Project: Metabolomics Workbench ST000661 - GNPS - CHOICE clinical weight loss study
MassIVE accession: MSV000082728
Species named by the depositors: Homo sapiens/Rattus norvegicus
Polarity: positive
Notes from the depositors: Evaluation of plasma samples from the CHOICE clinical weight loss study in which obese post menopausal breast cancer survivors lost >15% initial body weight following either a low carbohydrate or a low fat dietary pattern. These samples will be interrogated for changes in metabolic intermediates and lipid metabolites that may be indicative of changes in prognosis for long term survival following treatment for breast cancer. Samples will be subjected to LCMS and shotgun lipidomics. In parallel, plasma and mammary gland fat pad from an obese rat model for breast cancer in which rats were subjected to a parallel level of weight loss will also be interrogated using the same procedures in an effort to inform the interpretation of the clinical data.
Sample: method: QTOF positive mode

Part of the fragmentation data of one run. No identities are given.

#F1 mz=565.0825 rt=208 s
371.0536, 100
195.0357, 27
329.0071, 15
565.0803, 7
310.9965, 6
116.9688, 4
268.9500, 3
353.0438, 3

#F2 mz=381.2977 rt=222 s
381.2950, 100
195.0379, 15
303.9663, 15

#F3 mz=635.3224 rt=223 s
635.3268, 100
579.2528, 31
523.2026, 23
467.1315, 10
361.0969, 8
219.1741, 8
163.1125, 5
271.2058, 5
335.1844, 5
440.9864, 4
355.8783, 4
215.1442, 2
440.9689, 2
441.0121, 2
411.0709, 2
223.0490, 1
283.1020, 1
279.1169, 1

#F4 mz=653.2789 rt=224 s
653.2735, 100
597.2228, 36
541.1576, 14
636.3353, 4
549.0006, 4

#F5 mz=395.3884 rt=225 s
201.0437, 100
232.9830, 19
149.1316, 11
294.0103, 10
140.9872, 9
377.3894, 8
204.9659, 8
199.1073, 8
149.0228, 7
83.0913, 6
55.0554, 6
195.0429, 6
180.0835, 5
377.3716, 5
359.3689, 5
98.9410, 4
69.0720, 3
148.8868, 3
135.1156, 3
123.1182, 3
163.1483, 3
293.0061, 2

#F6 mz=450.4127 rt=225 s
347.3148, 100
433.3836, 45
347.3380, 39
195.0458, 9
151.0964, 8
89.0614, 3

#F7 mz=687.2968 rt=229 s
687.2966, 100
631.2283, 23
492.9525, 13
575.1729, 9
454.9793, 7
195.0343, 7
387.1467, 4
198.9917, 3
387.1594, 1

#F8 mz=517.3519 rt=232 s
195.0345, 100
195.0586, 33

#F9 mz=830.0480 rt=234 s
618.0041, 100
812.0333, 43
441.9884, 21
636.0194, 12
830.0403, 8
339.8826, 4
515.9028, 3
575.9566, 3

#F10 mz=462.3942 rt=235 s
462.3900, 100
445.3688, 31
427.3549, 15
196.0449, 10
165.0877, 7
444.3790, 5
403.3524, 5

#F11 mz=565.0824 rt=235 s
371.0526, 100
195.0355, 24
329.0070, 14
565.0804, 10
310.9982, 8
116.9694, 3
268.9496, 3
353.0406, 3

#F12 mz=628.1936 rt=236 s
371.1027, 100
355.0690, 83
628.1973, 43
445.1162, 27
223.0642, 24
266.9964, 23
341.0154, 21
281.0522, 19
429.0854, 15
297.0814, 10
207.0307, 9
611.1512, 7
611.1908, 7
593.1617, 5
241.0771, 5
341.0527, 4
285.0027, 3
149.0435, 3

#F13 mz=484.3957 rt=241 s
411.2653, 100
355.2009, 42
231.0773, 22
175.0153, 15
467.3241, 13
484.3963, 7
287.1384, 4
323.2263, 4
411.2928, 3
125.1346, 2

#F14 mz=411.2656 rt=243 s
217.0179, 100
411.2663, 10
355.2027, 7
175.0139, 6
231.0776, 3
217.7636, 2

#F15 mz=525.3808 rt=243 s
525.3846, 100
59.0670, 17

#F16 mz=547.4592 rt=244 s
530.4283, 100
427.0126, 15
487.0302, 14
547.4619, 9
512.4198, 8
127.0830, 4
292.1992, 3

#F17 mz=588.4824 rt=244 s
196.0368, 100
588.4874, 98
195.0340, 57
197.0438, 49
394.0737, 46
59.0661, 18
530.4354, 13

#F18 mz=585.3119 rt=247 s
195.0339, 100
524.9768, 32
585.3078, 16
116.9689, 15
373.0598, 7
134.9779, 4

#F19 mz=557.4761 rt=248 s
437.4319, 100
557.4771, 36
419.4301, 30
251.2349, 23
311.2934, 11
71.0874, 5
539.4430, 5
539.4692, 5
95.0860, 4
81.0721, 4
163.1469, 3
113.1419, 2

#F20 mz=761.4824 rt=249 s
761.4930, 100
219.1743, 43
701.4185, 12
184.0695, 6
618.4384, 4
195.0335, 3
184.0816, 2
426.1999, 2
219.2000, 1
203.1418, 1
179.1067, 1
431.1078, 1

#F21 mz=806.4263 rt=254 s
806.4229, 100
748.3739, 14
59.0656, 5
748.3441, 2
612.2070, 2
721.4368, 1

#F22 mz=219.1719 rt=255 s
219.1754, 100
98.9771, 60
159.0325, 24
203.1420, 20
201.0464, 16
202.1255, 15
105.0766, 8
158.9951, 8
140.9877, 8
159.0466, 7
188.1221, 7
119.0868, 7
99.0117, 6
131.0839, 6
177.0715, 6
54.9884, 5
99.9773, 4
175.1434, 3
55.0613, 3
145.1015, 3
141.0069, 3
127.0490, 2
133.1010, 2
77.0394, 2
170.1089, 2
71.9540, 2
161.1327, 2
147.1349, 2
55.0566, 2
55.0011, 2
98.9401, 1

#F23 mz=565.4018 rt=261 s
371.0534, 100
195.0361, 29
565.4025, 14
329.0068, 14
310.9960, 5
268.9493, 4
116.9683, 4
353.0445, 3

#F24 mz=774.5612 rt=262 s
774.5616, 100
756.5492, 73
184.0727, 22
715.4538, 2

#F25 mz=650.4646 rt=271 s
220.0801, 100
184.0736, 62
501.3167, 38
184.0582, 31
428.1521, 26
302.1262, 22
300.1495, 15
97.0332, 13
220.1022, 6

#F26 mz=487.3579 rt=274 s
427.0088, 100
232.9803, 27
324.9090, 22
146.8739, 12
195.0312, 10
445.0226, 9
147.0208, 9
349.2461, 8
427.2574, 7
469.3464, 6
342.9164, 5
217.0252, 5
469.3706, 5
148.8871, 5
417.1549, 4
59.0656, 4
119.0823, 4
107.0846, 4
161.0554, 4
133.1030, 3
205.0476, 3
331.2511, 3
116.9667, 2
157.1035, 2

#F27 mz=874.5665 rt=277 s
874.5735, 100
184.0735, 20
856.5558, 6
59.0670, 4
59.0801, 3

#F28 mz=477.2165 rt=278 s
417.1604, 100
335.1773, 63
279.1115, 46
361.1001, 44
305.0367, 26
271.2063, 25
215.1435, 19
243.1685, 17
223.0514, 13
241.0627, 13
193.0417, 9
225.0656, 8
213.1627, 8
335.2224, 7
159.0796, 5
147.1203, 5

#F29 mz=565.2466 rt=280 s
565.2448, 100
509.1834, 74
223.0517, 21
453.1228, 20
371.0533, 19
279.1132, 12
335.1775, 8
271.2053, 7
195.0355, 6
397.0611, 5
215.1431, 4
241.0618, 3
329.0069, 3
297.1245, 2
205.0395, 2
310.9964, 2
159.0794, 2
377.0919, 2

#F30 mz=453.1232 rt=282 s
453.1198, 100
223.0503, 31
397.0585, 22
129.0098, 3

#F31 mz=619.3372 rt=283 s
509.1874, 100
223.0473, 55
565.2469, 53
224.0533, 22

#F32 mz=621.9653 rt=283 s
509.1846, 100
565.2467, 58
453.1219, 37
223.0514, 31
279.1151, 23
335.1770, 22
433.1524, 15
271.2063, 15
510.1890, 9
397.0606, 8
566.2531, 8
215.1422, 6
241.0626, 4
377.0926, 4
147.1170, 4
297.1265, 4
244.9968, 4
205.0412, 4
159.0803, 3
243.1743, 3
321.0314, 3
241.1956, 3
619.3351, 2

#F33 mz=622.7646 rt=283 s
510.1880, 100
566.2506, 66
509.1840, 35
454.1260, 31
223.0520, 26
453.1236, 17
279.1141, 16
336.1799, 14
280.1177, 13
224.0551, 13
272.2088, 12
434.1567, 11
565.2465, 10
335.1770, 10
433.1524, 9
271.2053, 8
397.0590, 5
398.0619, 5
215.1418, 5
620.3503, 4
216.1460, 4
244.9964, 3
241.0611, 3
147.1169, 3
297.1244, 3
321.0308, 3
205.0413, 2
377.0905, 2
159.0812, 2
378.0952, 2
244.1779, 2
57.0740, 2

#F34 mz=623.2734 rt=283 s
511.1908, 100
567.2530, 79
510.1878, 58
566.2490, 26
455.1282, 23
454.1245, 22
223.0511, 18
336.1801, 14
280.1181, 14
279.1140, 13
224.0550, 12
337.1822, 10
272.2084, 9
509.1863, 9
335.1771, 8
435.1594, 8
434.1571, 8
271.2056, 7
453.1237, 7
281.1206, 7
273.2113, 6
225.0577, 6
621.3414, 5
398.0655, 5
215.1422, 4
399.0656, 4
216.1461, 3
433.1523, 3
397.0583, 3
241.0613, 2
298.1270, 2

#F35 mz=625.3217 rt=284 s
625.3198, 100
565.2489, 61
509.1855, 24
513.2002, 15
569.2562, 13
223.0509, 9
512.1951, 9
335.1755, 8
453.1264, 8
568.2533, 6
279.1157, 5
457.1270, 5
623.3203, 4
224.0591, 4
280.1169, 4
337.1821, 4
436.1629, 3
511.1878, 3
271.2046, 3
338.1891, 2
401.0686, 2
435.1548, 2
456.1255, 2
397.0612, 2
510.1806, 2
297.1353, 2
281.1243, 2
205.0414, 2
217.1517, 2
159.0821, 1
243.1671, 1
175.0217, 1
147.1174, 1
225.0612, 1
215.1421, 1

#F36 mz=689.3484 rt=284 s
689.3461, 100
69.0480, 20
629.3225, 8
628.3315, 4
621.3095, 3

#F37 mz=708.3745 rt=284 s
708.3774, 100
621.3049, 15
88.0771, 11
621.3437, 2
509.1848, 1
184.0776, 1
565.2445, 1
622.3261, 1
509.1935, 1
643.2994, 1
279.1138, 1

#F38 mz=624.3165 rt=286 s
624.3176, 100
512.1934, 18
568.2550, 15
511.1900, 13
567.2546, 5
455.1329, 4
510.1888, 4
456.1299, 4
223.0503, 3
224.0540, 3
280.1169, 2
336.1816, 2
281.1218, 2
225.0582, 2
436.1600, 2
279.1144, 2
335.1788, 2
454.1299, 1
338.1858, 1
272.2101, 1
273.2113, 1
282.1230, 1
435.1628, 1
337.1826, 1
271.2040, 1
399.0591, 1
244.1754, 1
216.1456, 1
147.1185, 1
274.2144, 1
242.0675, 1
226.0598, 1
321.0339, 1
400.0636, 1
57.0732, 1
538.2529, 1

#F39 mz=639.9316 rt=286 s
622.3130, 100
510.1891, 16
566.2515, 16
623.3127, 10
454.1234, 6
509.1852, 6
336.1786, 4
620.3410, 3
453.1274, 3
280.1164, 2
335.1763, 2
565.2424, 2
272.2085, 2

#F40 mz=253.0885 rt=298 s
195.0352, 100
116.9687, 75
59.0640, 40
253.0904, 8
134.9792, 6
114.9536, 6
88.9388, 3
152.9899, 3
